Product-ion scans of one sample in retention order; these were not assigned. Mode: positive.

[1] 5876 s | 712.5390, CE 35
{"mass": [227.227, 351.273, 352.437, 463.389, 505.485, 506.490, 521.426, 522.421, 523.752, 527.613, 545.436, 546.510, 563.368, 564.578, 627.668, 628.534, 645.412, 646.419, 660.593, 663.554, 664.492, 695.478], "rel_int": [50, 103, 54, 78, 100, 235, 68, 118, 51, 129, 999, 760, 172, 136, 211, 297, 298, 273, 51, 129, 66, 71]}

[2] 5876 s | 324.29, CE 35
{"mass": [245.285, 263.150, 268.188], "rel_int": [97, 52, 999]}

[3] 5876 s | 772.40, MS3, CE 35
{"mass": [351.298, 354.484, 457.436, 613.829, 631.409, 655.007, 711.114, 729.187, 736.598, 754.099, 754.851], "rel_int": [126, 52, 50, 256, 999, 84, 70, 92, 190, 363, 465]}

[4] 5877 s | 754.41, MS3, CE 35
{"mass": [491.466, 492.223, 613.561, 736.504], "rel_int": [99, 41, 999, 136]}

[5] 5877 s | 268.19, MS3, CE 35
{"mass": [212.117, 251.973], "rel_int": [999, 50]}

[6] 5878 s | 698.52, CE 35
{"mass": [275.730, 333.161, 385.669, 395.251, 527.531, 545.421, 546.413, 564.537, 573.697, 579.800, 587.560, 599.826, 613.589, 628.017, 631.413, 639.404, 646.345, 653.841, 664.616, 667.621, 681.264, 682.088], "rel_int": [100, 106, 87, 130, 120, 301, 297, 335, 103, 140, 171, 120, 162, 181, 138, 125, 217, 132, 120, 146, 999, 286]}

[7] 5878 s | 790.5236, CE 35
{"mass": [491.135, 531.384, 613.597, 614.456, 631.358, 632.388, 654.475, 655.315, 672.293, 736.416, 754.354, 772.335, 773.166], "rel_int": [73, 126, 171, 85, 136, 282, 547, 60, 360, 107, 888, 999, 78]}

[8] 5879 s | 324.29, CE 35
{"mass": [245.285, 263.273, 268.144, 306.345, 307.287], "rel_int": [158, 91, 999, 255, 265]}

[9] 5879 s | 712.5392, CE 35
{"mass": [227.016, 277.165, 471.723, 505.681, 506.490, 518.376, 521.379, 522.456, 527.444, 528.366, 545.315, 546.406, 563.107, 610.782, 627.444, 628.606, 645.282, 646.275, 659.930, 663.447, 695.189], "rel_int": [88, 67, 47, 109, 167, 44, 160, 171, 196, 76, 999, 706, 115, 48, 270, 210, 63, 197, 58, 71, 98]}

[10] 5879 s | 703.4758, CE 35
{"mass": [317.165, 318.130, 335.299, 336.389, 351.359, 353.384, 373.381, 374.313, 391.446, 409.313, 410.407, 545.372, 546.565, 589.451, 590.641, 603.500, 604.562, 605.469, 685.150, 685.994, 686.977, 687.670], "rel_int": [580, 96, 664, 153, 66, 371, 342, 105, 427, 582, 210, 702, 204, 658, 242, 999, 548, 86, 132, 167, 165, 77]}

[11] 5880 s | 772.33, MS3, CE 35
{"mass": [337.498, 446.008, 491.597, 515.591, 531.883, 595.604, 613.187, 631.559, 654.681, 736.399, 754.432], "rel_int": [113, 85, 100, 72, 147, 123, 185, 999, 95, 105, 797]}

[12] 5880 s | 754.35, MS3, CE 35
{"mass": [305.329, 326.437, 465.589, 491.255, 492.427, 613.518, 679.434, 735.740, 736.638], "rel_int": [163, 58, 196, 163, 184, 999, 157, 220, 795]}

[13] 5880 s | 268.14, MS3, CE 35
{"mass": [212.085, 252.155], "rel_int": [999, 82]}

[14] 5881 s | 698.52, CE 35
{"mass": [218.113, 331.233, 387.477, 389.352, 405.278, 465.466, 496.856, 510.172, 536.122, 545.349, 546.312, 564.424, 565.595, 571.423, 573.593, 599.827, 627.586, 639.385, 646.493, 663.324, 664.367, 681.319], "rel_int": [653, 205, 748, 243, 358, 214, 290, 216, 239, 250, 314, 254, 279, 304, 209, 494, 475, 218, 206, 237, 221, 999]}

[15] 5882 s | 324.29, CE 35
{"mass": [263.179, 268.154, 306.371], "rel_int": [72, 999, 300]}

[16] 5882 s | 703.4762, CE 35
{"mass": [317.396, 318.365, 335.326, 336.340, 351.357, 353.253, 354.298, 373.366, 374.323, 391.316, 409.389, 410.320, 545.489, 546.388, 563.228, 589.457, 590.497, 603.485, 604.540, 685.522, 686.318, 687.195], "rel_int": [315, 65, 342, 101, 62, 239, 175, 229, 97, 330, 295, 97, 489, 94, 75, 357, 107, 999, 219, 197, 180, 68]}

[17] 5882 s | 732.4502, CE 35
{"mass": [507.261, 611.192, 715.245], "rel_int": [98, 608, 999]}

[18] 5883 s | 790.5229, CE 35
{"mass": [532.535, 613.562, 614.628, 631.395, 632.273, 633.194, 654.408, 655.546, 672.183, 673.328, 736.451, 737.323, 754.578, 755.514, 760.128, 772.393, 773.352], "rel_int": [85, 72, 127, 57, 143, 186, 380, 386, 134, 438, 67, 167, 308, 543, 50, 631, 999]}

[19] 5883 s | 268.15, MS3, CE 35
{"mass": [212.132, 252.247], "rel_int": [999, 90]}

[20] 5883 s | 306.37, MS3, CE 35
{"mass": [135.165, 168.237, 208.152, 222.292, 245.172, 264.166, 276.580, 278.236], "rel_int": [90, 88, 478, 145, 170, 229, 520, 999]}

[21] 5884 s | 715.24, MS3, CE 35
{"mass": [327.205, 355.181, 433.351, 463.362, 477.118, 507.308, 565.592, 576.363, 611.279], "rel_int": [60, 46, 41, 55, 48, 142, 47, 69, 999]}

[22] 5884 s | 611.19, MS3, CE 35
{"mass": [255.177, 269.202, 295.296, 313.191, 373.319, 403.064, 418.751, 507.364, 522.857, 567.005], "rel_int": [44, 45, 71, 55, 137, 62, 41, 999, 47, 52]}

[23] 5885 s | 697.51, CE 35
{"mass": [255.012, 296.864, 367.265, 370.818, 486.525, 544.608, 547.849, 552.459, 557.633, 599.793, 609.086, 630.300, 637.695, 639.303, 643.364, 647.334, 652.461, 653.877, 661.498, 665.601, 666.636, 679.399], "rel_int": [109, 125, 244, 119, 299, 182, 186, 290, 224, 313, 180, 122, 350, 271, 229, 149, 168, 147, 380, 609, 575, 999]}

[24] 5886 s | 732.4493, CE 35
{"mass": [309.008, 419.071, 507.257, 611.288, 713.611, 714.634, 715.302], "rel_int": [45, 47, 110, 768, 49, 164, 999]}

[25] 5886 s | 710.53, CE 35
{"mass": [351.170, 445.138, 449.298, 463.473, 503.387, 515.627, 525.477, 527.415, 531.448, 541.404, 543.447, 545.494, 561.480, 594.422, 625.503, 642.992, 643.611, 660.701, 664.557, 665.405, 675.433, 692.444], "rel_int": [180, 145, 239, 722, 159, 249, 617, 312, 363, 157, 999, 553, 547, 134, 814, 246, 563, 204, 332, 220, 139, 448]}

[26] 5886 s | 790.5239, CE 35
{"mass": [532.555, 614.385, 615.468, 632.098, 633.148, 654.386, 655.471, 672.313, 673.297, 737.677, 754.299, 755.441, 772.292, 773.439], "rel_int": [42, 57, 112, 188, 178, 214, 388, 148, 266, 62, 316, 803, 405, 999]}

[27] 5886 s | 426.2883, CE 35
{"mass": [219.059, 237.293, 269.083, 290.279, 325.300, 343.148, 366.037, 377.164, 380.370, 385.438, 386.788, 389.339, 390.384, 391.012, 391.796, 396.329, 408.184, 409.186], "rel_int": [79, 57, 89, 49, 75, 208, 96, 60, 76, 50, 61, 76, 60, 407, 44, 43, 999, 327]}

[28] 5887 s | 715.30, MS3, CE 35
{"mass": [329.298, 507.246, 611.203, 697.443], "rel_int": [49, 230, 999, 44]}

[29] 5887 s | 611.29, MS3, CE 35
{"mass": [295.146, 373.290, 401.146, 419.313, 507.247], "rel_int": [79, 83, 69, 99, 999]}

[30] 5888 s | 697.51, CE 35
{"mass": [288.720, 447.427, 543.543, 544.485, 546.592, 548.650, 565.111, 583.090, 587.831, 597.436, 599.478, 627.403, 644.534, 646.634, 647.496, 661.397, 662.683, 663.931, 665.810, 666.570, 678.523, 679.452], "rel_int": [274, 463, 367, 278, 489, 305, 544, 300, 345, 594, 579, 303, 384, 274, 697, 920, 537, 285, 577, 491, 379, 999]}

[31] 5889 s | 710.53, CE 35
{"mass": [269.011, 275.193, 351.313, 423.518, 441.528, 449.322, 463.389, 513.314, 525.605, 527.539, 531.426, 543.489, 545.487, 561.546, 607.824, 625.505, 643.424, 661.156, 664.195, 665.437, 675.053, 692.559], "rel_int": [113, 106, 159, 122, 157, 118, 484, 138, 156, 321, 133, 999, 543, 379, 171, 630, 952, 165, 213, 255, 138, 242]}

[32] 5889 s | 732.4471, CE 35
{"mass": [507.251, 611.330, 715.231], "rel_int": [88, 672, 999]}

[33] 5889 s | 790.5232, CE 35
{"mass": [401.444, 614.092, 614.857, 615.535, 631.803, 632.549, 633.524, 654.597, 655.561, 656.338, 672.337, 673.507, 754.344, 755.416, 772.608, 773.447], "rel_int": [42, 146, 47, 69, 45, 151, 112, 128, 373, 45, 66, 191, 86, 849, 224, 999]}

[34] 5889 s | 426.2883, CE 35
{"mass": [156.844, 175.114, 215.144, 254.103, 257.303, 260.846, 309.680, 320.994, 332.140, 339.282, 346.028, 349.174, 357.168, 360.987, 370.260, 377.099, 381.235, 391.350, 392.235, 395.246, 398.312, 408.167], "rel_int": [149, 93, 89, 106, 186, 112, 82, 119, 72, 350, 103, 93, 292, 88, 87, 124, 74, 130, 189, 171, 119, 999]}

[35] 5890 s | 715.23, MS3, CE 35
{"mass": [325.392, 502.513, 507.248, 593.356, 611.299], "rel_int": [53, 47, 389, 74, 999]}

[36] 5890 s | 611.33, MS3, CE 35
{"mass": [225.169, 251.295, 264.952, 292.695, 308.848, 313.094, 328.789, 373.097, 403.280, 463.450, 507.125], "rel_int": [210, 97, 48, 56, 61, 124, 45, 65, 187, 55, 999]}

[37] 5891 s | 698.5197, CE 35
{"mass": [324.851, 414.212, 434.307, 486.434, 505.409, 507.537, 517.023, 526.427, 531.277, 545.408, 563.457, 614.399, 627.547, 636.053, 636.808, 638.486, 640.352, 645.361, 663.355, 668.744, 680.572, 681.478], "rel_int": [324, 215, 289, 205, 538, 273, 222, 579, 321, 579, 332, 249, 390, 248, 609, 426, 277, 995, 830, 253, 999, 514]}

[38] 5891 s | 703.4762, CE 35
{"mass": [317.285, 335.285, 336.259, 351.299, 353.214, 373.312, 390.199, 391.351, 409.285, 463.201, 545.510, 563.359, 567.167, 568.222, 589.524, 590.505, 602.423, 603.584, 604.542, 633.571, 685.359, 686.251], "rel_int": [343, 215, 204, 204, 202, 236, 170, 356, 639, 193, 380, 221, 295, 128, 482, 270, 314, 999, 351, 116, 930, 254]}

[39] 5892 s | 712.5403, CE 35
{"mass": [259.302, 293.186, 413.231, 439.409, 463.358, 464.348, 485.537, 504.668, 505.554, 521.448, 523.467, 545.345, 563.248, 627.415, 644.737, 645.482, 662.420, 663.377, 677.450], "rel_int": [51, 50, 43, 42, 79, 86, 40, 44, 286, 120, 122, 999, 122, 307, 154, 255, 55, 166, 67]}

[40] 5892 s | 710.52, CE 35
{"mass": [277.327, 449.398, 463.344, 471.452, 505.567, 525.457, 527.403, 531.238, 543.495, 545.559, 561.519, 597.448, 623.609, 625.416, 643.351, 661.107, 663.706, 664.431, 665.428, 675.458, 679.377, 692.320], "rel_int": [165, 338, 999, 141, 129, 333, 186, 230, 816, 602, 394, 116, 151, 437, 444, 450, 186, 553, 160, 147, 113, 313]}

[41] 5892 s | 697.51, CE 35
{"mass": [255.037, 367.318, 403.379, 419.233, 430.472, 449.524, 463.691, 473.422, 504.069, 525.999, 543.561, 546.537, 603.399, 609.924, 629.482, 650.840, 659.239, 661.397, 665.212, 666.598, 679.223, 679.993], "rel_int": [104, 144, 178, 109, 246, 223, 129, 148, 100, 358, 161, 243, 233, 120, 102, 129, 166, 187, 239, 393, 999, 235]}

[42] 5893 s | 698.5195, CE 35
{"mass": [391.175, 413.812, 469.869, 500.067, 531.433, 543.456, 545.531, 562.523, 563.368, 579.540, 598.117, 613.788, 627.775, 630.870, 631.722, 639.192, 645.498, 663.538, 667.505, 670.453, 680.248, 680.896], "rel_int": [397, 98, 325, 330, 439, 260, 459, 189, 535, 174, 232, 524, 142, 174, 207, 189, 809, 391, 250, 438, 323, 999]}

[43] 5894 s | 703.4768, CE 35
{"mass": [317.316, 335.393, 353.310, 373.316, 392.396, 407.479, 409.408, 463.523, 516.852, 545.425, 563.504, 567.304, 568.258, 589.462, 603.449, 604.444, 605.497, 668.343, 671.798, 684.945, 685.641, 686.540], "rel_int": [214, 115, 446, 255, 119, 166, 498, 246, 97, 135, 132, 426, 294, 205, 384, 311, 186, 95, 136, 486, 999, 146]}

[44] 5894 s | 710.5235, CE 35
{"mass": [383.263, 403.095, 464.185, 472.079, 505.351, 521.277, 523.364, 527.472, 545.362, 546.289, 547.638, 563.241, 577.224, 626.548, 627.487, 641.466, 645.409, 659.431, 663.314, 677.403, 693.680, 694.427], "rel_int": [63, 75, 55, 76, 268, 101, 78, 79, 999, 55, 56, 64, 75, 97, 435, 99, 471, 244, 65, 80, 72, 149]}

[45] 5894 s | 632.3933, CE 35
{"mass": [491.469, 614.464], "rel_int": [277, 999]}

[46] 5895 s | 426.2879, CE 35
{"mass": [147.046, 187.116, 201.767, 231.189, 258.184, 319.376, 327.278, 339.308, 349.965, 357.659, 381.407, 385.026, 387.798, 391.744, 407.860, 408.947], "rel_int": [46, 44, 49, 49, 42, 40, 63, 64, 42, 100, 91, 143, 57, 57, 999, 145]}

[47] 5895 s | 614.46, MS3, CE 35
{"mass": [180.055, 198.173, 260.218, 278.058, 296.150, 334.372, 336.508, 337.388, 352.166, 473.278, 516.421, 596.567], "rel_int": [65, 56, 54, 181, 109, 664, 69, 221, 999, 51, 214, 223]}

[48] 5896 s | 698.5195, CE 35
{"mass": [347.191, 429.050, 430.515, 453.497, 465.212, 486.899, 505.593, 523.413, 531.189, 545.421, 563.409, 590.242, 607.330, 613.737, 619.162, 631.372, 635.240, 645.353, 652.452, 663.342, 667.374, 680.412], "rel_int": [312, 314, 651, 231, 308, 491, 401, 240, 248, 999, 236, 402, 574, 441, 250, 683, 250, 670, 690, 974, 333, 787]}

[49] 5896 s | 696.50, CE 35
{"mass": [421.284, 463.674, 489.309, 527.544, 529.414, 543.701, 545.683, 561.561, 563.561, 578.185, 593.648, 624.364, 625.954, 643.426, 646.478, 661.755, 664.489, 665.473, 677.599], "rel_int": [59, 181, 104, 46, 62, 95, 212, 75, 120, 80, 142, 43, 165, 131, 64, 162, 823, 999, 331]}

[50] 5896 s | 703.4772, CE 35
{"mass": [317.321, 335.226, 353.346, 373.269, 389.232, 391.443, 409.382, 431.176, 545.448, 567.128, 568.184, 588.655, 589.486, 590.777, 602.572, 603.502, 604.440, 667.287, 671.196, 672.087, 685.375, 686.370], "rel_int": [196, 356, 236, 138, 105, 223, 223, 102, 155, 374, 203, 126, 362, 150, 141, 547, 145, 116, 165, 90, 999, 188]}

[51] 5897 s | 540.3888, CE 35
{"mass": [173.086, 315.250, 337.219, 367.677, 384.247, 391.328, 431.389, 458.022, 476.824, 477.991, 479.862, 483.991, 487.663, 491.386, 499.018, 504.912, 505.519, 509.385, 520.331, 522.422, 523.310], "rel_int": [195, 87, 80, 90, 82, 137, 116, 42, 66, 47, 93, 81, 73, 200, 296, 189, 700, 999, 107, 499, 712]}

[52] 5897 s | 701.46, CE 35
{"mass": [333.273, 334.183, 351.297, 389.207, 391.165, 463.557, 489.457, 497.363, 503.536, 561.448, 587.437, 588.423, 589.357, 601.478, 602.692, 603.626, 604.382, 612.444, 682.756, 683.780, 684.644, 691.870], "rel_int": [368, 100, 256, 797, 170, 114, 240, 146, 482, 123, 754, 337, 423, 999, 218, 889, 154, 161, 308, 918, 120, 132]}

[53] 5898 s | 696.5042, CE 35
{"mass": [401.018, 441.342, 463.503, 599.581, 610.466, 614.159, 615.788, 637.815, 661.209, 664.457, 665.529, 667.190], "rel_int": [74, 117, 62, 75, 86, 73, 224, 137, 649, 645, 999, 282]}

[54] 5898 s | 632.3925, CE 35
{"mass": [491.427, 613.787, 614.442], "rel_int": [377, 123, 999]}

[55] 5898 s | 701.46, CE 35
{"mass": [333.300, 349.309, 389.259, 391.387, 475.501, 503.484, 527.563, 528.522, 559.835, 573.539, 587.343, 589.471, 590.484, 601.486, 602.725, 603.604, 604.334, 614.659, 619.399, 647.648, 682.485, 683.442], "rel_int": [119, 430, 672, 310, 161, 156, 135, 123, 100, 156, 534, 392, 117, 850, 400, 999, 124, 138, 298, 187, 156, 622]}

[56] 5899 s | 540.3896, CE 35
{"mass": [205.044, 248.979, 270.337, 280.169, 284.107, 289.009, 300.198, 425.729, 447.456, 463.087, 473.359, 491.225, 493.704, 498.991, 505.264, 508.953, 509.655, 516.086, 521.491, 522.453, 523.230], "rel_int": [147, 55, 47, 45, 50, 51, 69, 51, 44, 66, 45, 112, 48, 152, 959, 120, 150, 95, 101, 187, 999]}

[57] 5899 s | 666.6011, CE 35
{"mass": [354.209, 383.215, 394.699, 396.479, 436.279, 449.854, 491.520, 516.704, 534.656, 551.419, 553.549, 554.562, 594.813, 599.278, 609.388, 610.220, 613.158, 624.666, 630.522, 631.581, 648.229, 649.750], "rel_int": [135, 181, 233, 126, 203, 364, 131, 166, 140, 209, 128, 225, 191, 428, 681, 999, 176, 337, 310, 303, 125, 285]}

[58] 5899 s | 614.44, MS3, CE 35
{"mass": [180.189, 278.267, 296.111, 334.275, 337.442, 352.181, 516.744, 596.545], "rel_int": [72, 340, 240, 724, 215, 999, 219, 44]}

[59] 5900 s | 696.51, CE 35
{"mass": [422.123, 463.346, 493.273, 500.156, 515.502, 527.428, 543.431, 545.498, 608.355, 610.395, 621.269, 661.793, 664.493, 665.512, 678.814, 679.707], "rel_int": [68, 44, 45, 45, 41, 73, 137, 69, 75, 44, 70, 71, 999, 579, 131, 45]}

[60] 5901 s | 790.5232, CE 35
{"mass": [485.667, 491.483, 531.490, 605.649, 613.327, 614.163, 614.908, 631.515, 632.350, 649.791, 654.518, 672.470, 674.526, 736.293, 754.456, 771.874, 772.487, 773.675], "rel_int": [63, 57, 150, 44, 50, 71, 50, 88, 209, 54, 684, 198, 41, 49, 871, 127, 999, 67]}

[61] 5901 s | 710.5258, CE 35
{"mass": [376.380, 486.671, 501.309, 504.826, 505.474, 509.605, 523.229, 544.504, 545.424, 547.485, 562.944, 577.557, 627.390, 629.247, 641.655, 644.938, 645.665, 676.491, 677.513, 680.826, 694.115, 694.959], "rel_int": [51, 80, 49, 121, 442, 82, 296, 68, 999, 126, 227, 148, 390, 60, 92, 186, 315, 60, 132, 82, 131, 188]}

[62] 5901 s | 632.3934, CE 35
{"mass": [491.383, 613.952, 614.554], "rel_int": [301, 196, 999]}

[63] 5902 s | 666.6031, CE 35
{"mass": [175.867, 230.036, 305.246, 366.101, 371.283, 441.495, 479.376, 480.034, 483.906, 516.290, 541.654, 554.493, 565.586, 589.763, 593.124, 609.380, 610.355, 619.277, 624.621, 625.320, 630.719, 648.411], "rel_int": [163, 169, 161, 103, 254, 115, 160, 111, 163, 162, 91, 141, 92, 151, 224, 96, 855, 109, 205, 145, 204, 999]}

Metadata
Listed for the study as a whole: food metagenome, blank sample
Instrument: LTQ-FT (Thermo Fisher Scientific)
Sample: organism: food metagenome; food: Tofu
Data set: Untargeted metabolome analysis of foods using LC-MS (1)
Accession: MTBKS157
